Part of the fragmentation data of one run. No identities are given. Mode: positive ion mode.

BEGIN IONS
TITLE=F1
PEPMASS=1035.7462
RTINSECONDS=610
116.9676 4
195.0349 100
239.2353 3
264.2689 10
265.2729 6
614.6193 4
616.6393 2
616.6591 2
619.6400 2
632.6282 2
820.7465 2
821.7273 2
821.7503 2
841.7206 8
846.7452 2
847.7682 5
848.7606 4
853.6897 2
877.7283 4
1032.9098 12
1032.9556 3
1035.7424 65
END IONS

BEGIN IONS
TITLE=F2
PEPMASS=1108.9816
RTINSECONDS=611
59.0636 1
253.0876 1
264.2682 1
279.0942 1
401.2928 1
614.6204 1
632.6335 4
644.6356 1
645.6281 1
646.6474 1
650.6439 1
663.6369 1
664.6468 1
682.6662 1
872.6991 1
914.7584 1
1032.9108 18
1050.9208 3
1050.9592 1
1073.9166 1
1090.9403 24
1108.9728 100
END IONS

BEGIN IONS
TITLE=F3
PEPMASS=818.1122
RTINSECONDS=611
60.0835 2
86.0964 2
125.0002 7
184.0734 100
185.0793 23
186.0777 8
519.4427 4
521.4727 5
545.4588 10
547.4753 7
551.5072 9
632.6061 1
633.5382 2
633.5709 22
633.6088 13
676.6208 9
760.5820 30
END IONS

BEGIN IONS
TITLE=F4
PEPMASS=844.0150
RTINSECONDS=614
184.0721 100
185.0768 5
264.2653 5
564.5023 2
573.4824 12
618.6332 4
630.6205 11
659.5834 4
689.6539 6
825.7099 9
826.6925 2
841.9878 6
END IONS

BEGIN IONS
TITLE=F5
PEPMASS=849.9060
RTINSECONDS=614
264.2410 3
547.4717 5
548.4744 20
549.4796 42
550.4864 59
551.4941 63
552.4971 47
553.5081 4
554.5145 3
573.4876 7
574.4901 38
575.4944 78
576.5004 100
577.5084 87
578.5125 76
579.5261 5
580.5277 4
602.5195 9
603.5236 22
604.5275 24
814.7246 4
832.7334 28
END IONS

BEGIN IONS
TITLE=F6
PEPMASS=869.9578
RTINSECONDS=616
184.0745 100
208.0001 21
240.2372 17
525.4599 25
599.5065 84
684.5919 38
711.6315 10
855.7449 79
855.7708 90
END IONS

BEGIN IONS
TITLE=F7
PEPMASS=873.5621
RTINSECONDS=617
261.2223 5
263.2375 10
264.2408 5
313.2743 4
337.2735 4
339.2893 4
573.4865 64
574.4892 75
575.5005 97
576.5035 100
577.5184 19
578.5211 29
599.5019 69
600.5048 83
601.5182 56
602.5199 73
603.5357 5
604.5375 9
838.7381 15
855.7435 5
856.7445 83
870.9707 8
END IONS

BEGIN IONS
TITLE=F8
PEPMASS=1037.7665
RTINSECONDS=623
116.9673 5
195.0360 85
575.4856 6
578.5187 1
843.6559 4
843.7117 4
849.7280 1
850.7568 3
853.7277 3
853.7522 1
855.7174 3
879.7460 42
1037.7579 100
END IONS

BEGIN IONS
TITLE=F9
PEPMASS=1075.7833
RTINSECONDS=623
116.9684 5
195.0357 100
217.0164 2
264.2664 2
601.5251 1
879.7454 2
880.7460 10
881.7455 28
1028.8578 1
1057.9324 2
1060.8796 1
1060.9304 2
1060.9695 4
1072.3149 1
1075.7859 96
END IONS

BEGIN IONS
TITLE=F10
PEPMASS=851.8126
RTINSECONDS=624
239.2364 1
240.2400 1
264.2411 1
265.2494 2
314.2782 1
549.4849 8
550.4894 30
551.4935 54
552.4990 51
553.5094 26
554.5120 18
575.5024 11
576.5053 53
577.5092 100
578.5131 99
579.5240 44
580.5273 37
604.5365 5
605.5386 11
606.5424 10
834.7498 7
849.0446 3
END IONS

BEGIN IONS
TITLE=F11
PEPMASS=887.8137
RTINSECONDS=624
263.2364 3
574.4889 4
575.4958 6
576.5056 3
577.5101 4
587.5012 42
588.5060 77
589.5181 52
590.5212 100
591.5322 3
592.5376 8
599.5007 14
600.5048 35
601.5154 38
602.5204 77
603.5267 7
604.5371 6
614.5239 3
616.5385 5
852.7490 4
870.7568 42
884.9439 3
END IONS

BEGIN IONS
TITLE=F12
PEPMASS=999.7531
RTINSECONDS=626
100.1113 2
116.1097 3
116.9660 6
117.1022 2
142.1259 4
143.1184 2
195.0358 100
575.4966 11
576.5025 2
577.5065 2
601.5314 5
603.5206 4
625.5295 6
743.6441 2
879.7380 3
900.7307 4
939.6932 2
939.7608 16
940.7475 8
982.6767 4
982.7040 7
999.7509 73
END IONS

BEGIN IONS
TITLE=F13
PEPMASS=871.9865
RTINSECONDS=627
184.0735 100
185.0791 6
573.4782 9
573.5045 4
574.4860 8
575.5003 5
576.5453 3
599.5188 13
600.4952 5
601.5195 6
686.6124 8
687.6183 13
813.6794 4
854.7183 5
860.7408 3
END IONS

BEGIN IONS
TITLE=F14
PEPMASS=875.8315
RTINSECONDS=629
239.2372 3
245.2265 2
263.2373 8
264.2407 4
265.2528 5
266.2562 2
313.2740 4
339.2897 4
340.2930 2
573.4858 4
574.4892 8
575.4995 78
576.5024 100
577.5148 65
578.5175 81
601.5151 71
602.5182 100
603.5341 27
604.5342 48
840.7486 7
858.7584 42
872.9780 7
END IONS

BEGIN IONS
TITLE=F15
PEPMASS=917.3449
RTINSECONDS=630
59.0628 1
610.8972 1
611.8748 7
612.8848 76
613.8908 43
614.8934 4
917.3434 100
END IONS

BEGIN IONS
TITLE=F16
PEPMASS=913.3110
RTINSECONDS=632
589.5236 1
591.5350 3
592.5327 1
599.5059 1
601.5096 1
603.5354 1
607.8586 2
608.8601 23
609.8656 28
610.8729 26
611.8791 16
612.8835 9
613.5242 1
613.8859 5
614.5292 2
615.5155 1
615.5386 1
626.5305 1
630.6119 1
895.7866 1
905.7477 7
913.3206 100
END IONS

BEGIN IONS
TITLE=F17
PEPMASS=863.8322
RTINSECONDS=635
265.2513 2
549.4843 2
550.4885 3
551.4970 3
561.4828 3
562.4883 6
563.5013 50
564.5059 89
565.5157 23
566.5211 40
575.5013 30
576.5054 60
577.5160 32
578.5211 58
589.5179 49
590.5208 100
591.5332 9
592.5358 19
603.5319 14
604.5372 30
846.7562 7
861.0229 4
END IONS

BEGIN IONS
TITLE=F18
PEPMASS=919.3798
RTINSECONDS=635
59.0628 17
575.4969 2
577.5140 2
587.4893 1
587.6395 1
589.5150 13
591.5316 10
601.5169 11
602.5193 1
603.5319 9
605.5179 2
612.8771 3
612.9094 1
613.8897 45
614.8930 100
615.5344 2
615.8974 6
617.5345 2
618.5425 2
620.5695 2
832.5824 2
902.3373 3
END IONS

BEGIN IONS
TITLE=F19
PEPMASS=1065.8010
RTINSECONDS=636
116.9681 7
134.9828 3
184.0737 1
195.0362 100
232.9867 1
578.5280 2
850.7800 2
851.7821 3
851.8048 3
871.6939 10
877.7802 2
877.8193 5
879.8115 4
881.7438 1
883.7515 8
907.7269 1
907.7686 7
1005.8220 1
1047.9067 1
1065.7980 87
END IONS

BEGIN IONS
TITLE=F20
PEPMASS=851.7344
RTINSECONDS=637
239.2377 4
240.2405 2
265.2530 3
266.2562 2
313.2737 2
314.2773 1
549.4880 4
550.4914 8
551.5018 53
552.5042 68
576.6702 3
577.5161 79
578.5196 100
579.5332 3
580.0945 1
580.5336 4
605.5474 1
606.5527 4
834.7612 5
849.0533 4
END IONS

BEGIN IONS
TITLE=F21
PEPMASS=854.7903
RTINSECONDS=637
239.2385 1
265.2510 1
550.4855 1
550.7340 1
551.5001 5
552.5035 9
553.5076 12
554.5106 15
555.5157 9
577.5164 6
578.5186 14
579.5234 27
580.5271 38
581.5305 22
582.9066 1
583.5356 1
837.7824 1
851.7778 1
852.0610 1
854.7963 100
END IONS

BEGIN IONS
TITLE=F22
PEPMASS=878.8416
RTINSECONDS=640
239.2369 1
265.2528 4
266.2560 3
339.2899 1
340.2931 1
575.5021 5
576.5056 16
576.6732 1
577.5153 58
578.5192 99
579.5223 100
580.5354 10
581.5388 11
603.5331 28
604.5356 79
605.5388 85
606.5535 5
607.5543 6
843.7697 1
861.7789 12
875.9877 5
END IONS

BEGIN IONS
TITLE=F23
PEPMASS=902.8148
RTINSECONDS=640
135.1171 2
247.2417 3
263.2367 2
265.2519 10
339.2891 9
575.5005 5
577.5160 4
601.5143 39
603.5280 100
604.5657 10
604.5913 5
604.9312 7
604.9730 4
605.1390 11
605.3294 12
605.5403 27
629.5471 8
631.5614 2
867.7746 4
885.7843 35
899.9207 7
902.8074 50
END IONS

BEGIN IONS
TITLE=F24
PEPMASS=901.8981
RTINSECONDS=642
184.0734 9
263.2393 2
265.2526 3
339.2910 2
578.5192 1
580.5376 2
599.5008 2
600.5066 5
601.5176 61
602.5206 100
603.5329 68
604.5351 53
605.5492 9
628.5345 2
866.7620 3
884.7773 18
885.7928 4
898.9080 2
END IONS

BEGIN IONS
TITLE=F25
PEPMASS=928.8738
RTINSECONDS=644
245.2259 1
263.2375 3
265.2531 3
291.2688 1
293.2848 2
339.2896 3
367.3208 2
573.4955 1
599.5025 3
601.5159 74
603.5316 53
605.5479 4
627.5336 14
629.5466 100
631.5630 69
655.5632 1
657.5797 1
893.7914 6
911.8026 38
925.8487 4
END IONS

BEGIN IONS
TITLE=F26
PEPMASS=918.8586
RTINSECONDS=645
59.0630 7
265.2525 2
590.5238 3
591.5261 3
601.5173 4
602.5205 13
603.5300 28
604.5373 46
605.5411 47
613.8900 4
616.5369 2
617.5480 30
618.5527 87
619.5566 100
620.5663 14
621.5698 15
630.5555 2
631.5579 3
632.5670 2
633.5710 2
901.8079 14
915.8790 2
END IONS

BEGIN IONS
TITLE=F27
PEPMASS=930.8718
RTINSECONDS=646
263.2364 1
265.2513 2
340.2922 2
600.5070 3
601.5156 18
602.5217 44
603.5263 53
604.5377 29
605.5409 31
606.5518 6
607.5569 6
627.5334 3
628.5370 10
629.5468 33
630.5533 78
631.5576 100
632.5699 40
633.5730 48
872.7119 5
895.8002 5
913.8107 45
927.8561 4
END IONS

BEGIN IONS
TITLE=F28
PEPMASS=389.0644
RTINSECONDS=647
116.9685 28
134.9790 4
152.9896 2
195.0363 100
329.0095 1
371.0548 17
389.0638 6
END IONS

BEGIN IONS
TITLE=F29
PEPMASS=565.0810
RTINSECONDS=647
116.9686 4
195.0362 27
268.9497 3
295.0020 1
310.9977 5
329.0066 14
353.0439 3
371.0546 100
565.0811 8
END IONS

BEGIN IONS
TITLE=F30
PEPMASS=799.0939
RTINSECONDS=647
217.0178 62
264.2675 1
393.0310 2
409.7498 1
411.0464 100
524.4708 1
525.4781 2
587.0542 5
605.0692 36
END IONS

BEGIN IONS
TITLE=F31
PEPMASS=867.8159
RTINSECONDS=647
553.5121 5
554.5068 4
564.5061 10
565.5060 21
566.5165 47
567.5249 63
568.5253 48
577.5178 11
578.5181 40
579.5226 80
580.5242 64
581.5377 7
582.5403 5
591.5336 9
592.5355 49
593.5400 100
594.5411 87
605.5573 4
607.5661 8
608.5560 8
850.7703 4
END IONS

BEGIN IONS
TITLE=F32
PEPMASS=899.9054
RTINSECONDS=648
184.0734 4
577.5230 3
599.5057 34
600.5037 64
601.5149 50
602.5229 100
603.5288 7
604.5315 9
617.5488 9
882.7589 45
END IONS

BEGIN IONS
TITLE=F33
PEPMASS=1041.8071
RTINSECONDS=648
116.9675 3
134.9771 1
184.0699 1
195.0356 87
196.0387 1
577.5208 1
601.5202 1
846.6871 2
847.6923 9
857.7322 1
879.7940 1
883.7655 23
907.7975 1
910.7775 1
959.7743 1
981.7248 1
1023.9367 1
1023.9849 2
1041.7928 100
END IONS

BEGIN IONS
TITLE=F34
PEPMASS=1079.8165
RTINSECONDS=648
116.9679 5
184.0739 1
195.0362 100
884.7726 3
885.7775 13
1061.9591 1
1079.8160 92
END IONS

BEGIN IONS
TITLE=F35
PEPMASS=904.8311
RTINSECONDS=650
247.2419 3
265.2521 9
267.2673 3
339.2889 5
341.3043 4
577.5148 36
601.6035 3
603.5287 93
604.5554 6
605.1417 5
605.5430 100
606.5850 7
606.6099 3
606.9522 7
607.1586 10
607.3522 6
607.5414 9
631.5613 36
869.7888 2
887.8011 21
901.9276 7
904.8227 53
END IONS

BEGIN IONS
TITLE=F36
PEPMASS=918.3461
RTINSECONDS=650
265.2529 6
339.2896 5
577.5162 15
601.5252 12
602.5229 26
603.5295 49
604.5342 53
605.5421 38
607.5443 6
612.8815 6
613.8910 61
614.8969 6
616.5394 6
617.5464 48
618.5520 100
619.5565 32
620.5696 26
621.5692 8
631.5634 19
900.8126 7
901.8146 5
918.3495 70
END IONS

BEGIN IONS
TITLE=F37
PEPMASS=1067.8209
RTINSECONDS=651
116.9661 1
184.0725 4
185.0723 1
195.0353 25
872.6857 5
872.7222 7
873.7079 100
879.8019 1
879.8284 3
883.7770 2
905.8265 4
909.7896 32
911.7769 3
1049.9100 3
1050.0215 1
1050.7203 1
1064.0360 1
END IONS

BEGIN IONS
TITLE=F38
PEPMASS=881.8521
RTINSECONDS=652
265.2531 1
266.2565 1
577.5159 11
578.5209 47
579.5250 96
580.5306 100
581.5394 69
582.5428 50
605.5474 8
606.5522 43
607.5558 86
608.5592 75
864.7974 3
878.9955 2
END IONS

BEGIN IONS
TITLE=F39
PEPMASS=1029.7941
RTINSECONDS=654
116.9690 5
143.1177 1
195.0359 100
603.5208 1
603.5479 2
604.5335 1
605.5455 2
606.5636 1
661.5103 1
871.7604 7
969.7927 8
969.8430 1
987.7736 2
1012.7477 3
1029.7971 85
END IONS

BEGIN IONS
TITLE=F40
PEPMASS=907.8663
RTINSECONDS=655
59.0632 9
265.2516 1
266.2553 2
267.2632 1
577.5125 1
578.5192 2
579.5263 4
580.5297 2
603.5331 9
604.5378 39
605.5416 80
606.5477 100
607.5551 100
608.5589 82
609.5734 5
610.5728 5
632.5659 2
633.5698 4
634.5721 4
890.8133 7
904.9255 4
END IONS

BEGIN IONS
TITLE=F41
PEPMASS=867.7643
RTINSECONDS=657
253.2527 6
254.2561 3
327.2889 2
328.2928 1
565.5164 1
566.5209 3
577.6808 2
578.6806 5
579.5301 85
580.5339 100
581.5381 5
581.7635 2
581.8076 2
581.9088 4
581.9459 2
582.1149 9
582.3014 6
582.4832 5
582.6754 2
593.5486 2
594.5527 4
865.0373 5
END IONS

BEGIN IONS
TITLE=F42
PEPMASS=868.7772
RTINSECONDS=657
253.2535 3
254.2571 2
566.5208 1
567.5215 1
578.6784 2
579.5327 52
580.5353 100
581.5377 95
594.5511 1
595.5568 2
866.0309 2
END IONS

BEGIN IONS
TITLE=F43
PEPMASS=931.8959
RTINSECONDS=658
265.2508 2
339.2893 1
575.5047 1
576.5048 2
601.5176 10
602.5214 19
603.5333 38
604.5367 65
605.5499 5
606.5527 9
629.5488 11
630.5521 23
631.5643 57
632.5672 100
633.5804 13
634.5837 27
658.5852 3
660.5959 1
873.7151 2
896.8152 2
914.8223 17
928.8600 3
END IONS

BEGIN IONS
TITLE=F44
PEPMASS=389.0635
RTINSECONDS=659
116.9683 29
134.9786 4
152.9882 2
195.0361 100
329.0069 2
371.0546 17
389.0647 6
END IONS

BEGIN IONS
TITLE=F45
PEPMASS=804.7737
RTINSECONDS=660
184.0737 1
505.3721 1
505.4982 4
507.5126 18
531.5098 6
533.5240 14
535.5356 2
559.5434 11
561.5524 1
619.5604 2
689.6410 100
746.6163 1
787.6129 2
787.7399 1
804.7787 33
END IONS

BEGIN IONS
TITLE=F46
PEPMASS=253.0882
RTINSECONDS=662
59.0636 50
88.9374 3
114.9538 3
116.9689 79
134.9791 7
150.9566 1
152.9887 3
193.0021 2
195.0370 100
253.0899 13
END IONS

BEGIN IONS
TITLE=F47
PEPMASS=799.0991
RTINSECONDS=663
217.0183 61
393.0346 3
409.7376 1
411.0468 100
587.0610 5
605.0714 31
799.1029 16
END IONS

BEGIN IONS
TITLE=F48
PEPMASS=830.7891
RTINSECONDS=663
184.0721 7
237.2194 2
531.5115 5
531.5298 1
533.5268 57
535.5401 22
557.5278 19
559.5452 35
561.5641 5
619.0063 2
632.6318 2
650.6397 5
668.6533 3
689.6432 34
715.6617 5
770.5175 2
795.7635 2
812.6816 7
812.7165 2
813.0497 2
813.7669 10
830.7888 100
END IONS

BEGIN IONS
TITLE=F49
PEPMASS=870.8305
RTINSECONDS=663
184.0735 86
263.2392 5
563.5349 14
571.4644 12
573.4855 88
573.5589 70
575.5082 21
579.5378 9
580.5350 29
581.5354 62
581.5644 10
582.5425 100
583.5450 62
589.5510 8
597.4896 15
599.5042 65
632.6281 5
685.6149 15
853.7183 20
853.7592 7
853.8100 6
867.9068 8
END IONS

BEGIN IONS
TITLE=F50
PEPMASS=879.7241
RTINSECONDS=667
577.5179 48
578.5214 97
579.5289 59
580.5344 84
597.4869 4
599.4970 3
604.5363 6
605.5472 49
606.5524 100
623.4890 3
862.7986 5
END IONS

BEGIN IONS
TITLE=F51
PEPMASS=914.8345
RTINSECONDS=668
565.5516 6
573.4717 2
573.4900 3
575.4988 3
589.5524 2
591.5658 2
599.5019 12
601.5178 6
603.5319 4
613.5457 2
615.5705 22
617.5828 100
619.6009 14
627.5355 3
628.5374 2
629.5294 2
630.5405 2
641.5832 6
643.6006 12
897.8192 36
911.8024 11
END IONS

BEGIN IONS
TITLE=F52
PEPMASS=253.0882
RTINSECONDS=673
59.0632 47
88.9373 3
114.9531 3
116.9686 79
134.9786 7
152.9897 3
193.0024 2
195.0362 100
253.0886 11
END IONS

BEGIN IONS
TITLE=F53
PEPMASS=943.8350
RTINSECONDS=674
59.0629 4
601.5115 1
602.5202 3
605.5398 1
619.5684 1
621.5681 1
643.5955 5
644.6053 13
645.6205 8
646.6190 17
647.5966 1
844.6791 1
926.8160 1
926.8594 4
943.8418 100
END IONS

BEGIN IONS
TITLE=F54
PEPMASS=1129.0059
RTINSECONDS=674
237.0826 5
238.0878 1
339.2882 1
549.4883 2
551.5009 1
573.4861 8
575.5017 17
577.5172 10
579.5359 1
599.5023 5
601.5154 6
603.5344 7
605.5375 1
827.7141 1
829.7242 14
831.7437 6
855.7410 33
857.7678 4
883.7740 1
1111.9204 1
1111.9762 4
1129.0079 100
END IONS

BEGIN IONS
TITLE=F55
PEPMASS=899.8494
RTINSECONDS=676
59.0627 8
184.0724 4
575.5040 7
577.5262 4
599.4974 37
600.5045 76
601.5196 57
602.5208 100
603.5298 4
604.5284 8
619.6077 5
643.5872 3
689.6314 7
882.7602 48
END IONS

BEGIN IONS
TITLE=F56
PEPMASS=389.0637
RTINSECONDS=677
116.9684 30
134.9789 4
152.9886 2
195.0359 100
329.0048 2
371.0537 21
389.0637 6
END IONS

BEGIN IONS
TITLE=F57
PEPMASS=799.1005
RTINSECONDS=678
217.0177 59
393.0371 3
411.0463 100
587.0612 5
605.0738 33
799.1011 17
END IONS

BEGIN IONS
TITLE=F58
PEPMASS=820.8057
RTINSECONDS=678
217.0176 1
519.5032 1
521.4563 3
521.5287 30
523.4711 4
533.5356 2
535.5449 6
547.4716 10
547.5444 57
549.4846 11
549.5574 43
561.5589 8
575.5034 9
575.5720 13
577.5203 2
626.9969 2
635.5917 4
762.5940 4
762.6136 1
803.7180 2
803.7752 4
820.8062 100
END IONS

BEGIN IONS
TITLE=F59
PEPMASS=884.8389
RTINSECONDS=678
245.2259 1
263.2421 1
535.5421 10
543.4721 1
559.5381 1
561.5657 3
581.5409 1
585.5608 12
587.5113 1
587.5727 44
589.5913 5
599.4944 1
599.5272 1
601.5135 1
611.5736 4
797.5566 1
849.7885 1
849.8123 1
867.7233 1
867.8134 15
882.0291 1
884.8375 100
END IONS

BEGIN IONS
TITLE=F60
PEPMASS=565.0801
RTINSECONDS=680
116.9684 3
195.0358 24
268.9515 3
295.0006 1
310.9972 5
329.0074 11
353.0454 3
371.0536 100
565.0820 9
END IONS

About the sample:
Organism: Mus musculus
Study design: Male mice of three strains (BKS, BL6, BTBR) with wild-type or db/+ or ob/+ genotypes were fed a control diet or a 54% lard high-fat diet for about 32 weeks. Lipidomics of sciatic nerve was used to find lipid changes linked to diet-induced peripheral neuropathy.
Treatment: high-fat diet (54% kcal lard)
Strain: BTBR
Time: 36 weeks of age
Material: sciatic nerve
Method: QTOF positive mode
Genotype: wild type
Title: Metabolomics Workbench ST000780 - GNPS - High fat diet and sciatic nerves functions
